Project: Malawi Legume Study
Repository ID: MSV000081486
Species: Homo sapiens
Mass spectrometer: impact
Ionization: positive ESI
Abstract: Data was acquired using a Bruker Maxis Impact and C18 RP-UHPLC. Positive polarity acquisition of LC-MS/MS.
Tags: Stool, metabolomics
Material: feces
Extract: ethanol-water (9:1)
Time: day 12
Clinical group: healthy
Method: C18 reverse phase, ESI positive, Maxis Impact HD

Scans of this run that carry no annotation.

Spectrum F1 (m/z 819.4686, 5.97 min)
100.992:9 117.146:6 162.955:7 184.069:26 194.940:6 313.283:14 419.175:12 420.181:6 421.228:100 422.228:23 459.233:9 459.258:8 498.248:6 511.683:7 518.317:10 531.852:9 579.067:7 803.258:6

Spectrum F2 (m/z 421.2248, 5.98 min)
85.015:4 95.083:4 110.068:4 155.005:7 162.981:5 239.125:4 285.112:3 319.141:4 321.147:11 331.319:4 337.198:5 351.078:4 356.233:5 377.160:4 383.209:4 419.175:59 419.234:3 421.226:100

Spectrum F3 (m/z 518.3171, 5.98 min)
81.069:9 99.080:8 104.107:11 136.004:8 146.981:17 183.927:11 184.071:100 219.180:11 230.958:10 313.275:34 314.269:10 315.287:11 389.008:9 459.251:21 474.780:11 499.341:10 515.293:9 518.313:57

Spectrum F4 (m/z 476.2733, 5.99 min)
80.945:11 107.966:9 114.013:10 136.930:22 177.161:11 179.007:10 226.926:9 303.098:12 313.274:14 337.269:11 339.292:22 349.973:17 415.235:10 433.168:12 433.232:34 434.247:17 451.049:10 476.270:100

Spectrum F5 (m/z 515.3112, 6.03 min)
117.996:3 146.979:5 159.004:3 243.900:3 259.084:3 290.935:5 313.271:6 393.066:3 398.268:3 404.880:3 410.025:4 412.365:3 424.208:3 449.207:4 462.547:3 490.235:4 497.283:4 515.315:100

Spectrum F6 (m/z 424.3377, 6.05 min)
83.079:5 93.066:10 99.978:5 111.109:6 129.081:5 136.016:4 184.070:5 196.882:6 197.075:5 232.926:4 239.044:4 318.977:5 353.185:4 357.250:11 375.935:4 387.975:6 409.673:8 424.337:100

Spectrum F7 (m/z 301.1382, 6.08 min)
86.060:4 90.058:4 93.069:3 95.089:4 129.073:3 131.089:5 201.050:3 219.050:4 242.979:4 245.979:3 246.049:3 266.068:3 273.088:4 273.160:3 277.026:4 282.283:6 290.177:4 301.138:100

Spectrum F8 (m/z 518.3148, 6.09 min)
86.094:8 104.106:24 146.983:7 184.072:21 242.281:7 313.269:7 314.277:4 357.140:2 459.242:30 460.250:10 461.246:2 469.978:1 485.770:1 505.033:1 515.305:8 515.819:10 516.303:2 518.319:100

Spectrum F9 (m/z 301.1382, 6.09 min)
93.069:6 113.006:7 135.102:7 151.104:5 156.967:7 185.134:6 190.051:9 216.978:5 232.867:5 254.241:8 263.997:7 270.288:6 282.288:9 283.284:6 290.163:8 299.089:5 299.356:5 301.137:100

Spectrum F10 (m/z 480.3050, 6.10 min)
124.996:10 133.011:14 216.073:12 253.015:13 259.915:9 308.286:22 337.227:11 339.288:100 340.292:27 341.291:14 357.257:11 419.247:13 441.127:10 462.049:10 462.291:22 477.769:9 478.287:9 480.303:68

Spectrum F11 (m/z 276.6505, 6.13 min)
81.067:32 104.105:28 124.986:26 131.006:29 167.042:59 172.948:51 180.955:49 184.039:33 184.072:100 184.120:37 198.966:37 211.984:37 216.973:47 219.062:32 228.972:51 240.955:34 254.988:28 275.150:51

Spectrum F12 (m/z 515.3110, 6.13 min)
86.095:9 104.106:67 105.113:3 136.929:5 146.980:14 162.943:5 176.993:4 216.977:6 313.272:18 314.275:5 334.958:3 415.215:4 449.193:3 459.245:100 460.247:9 478.321:5 513.808:4 515.311:80
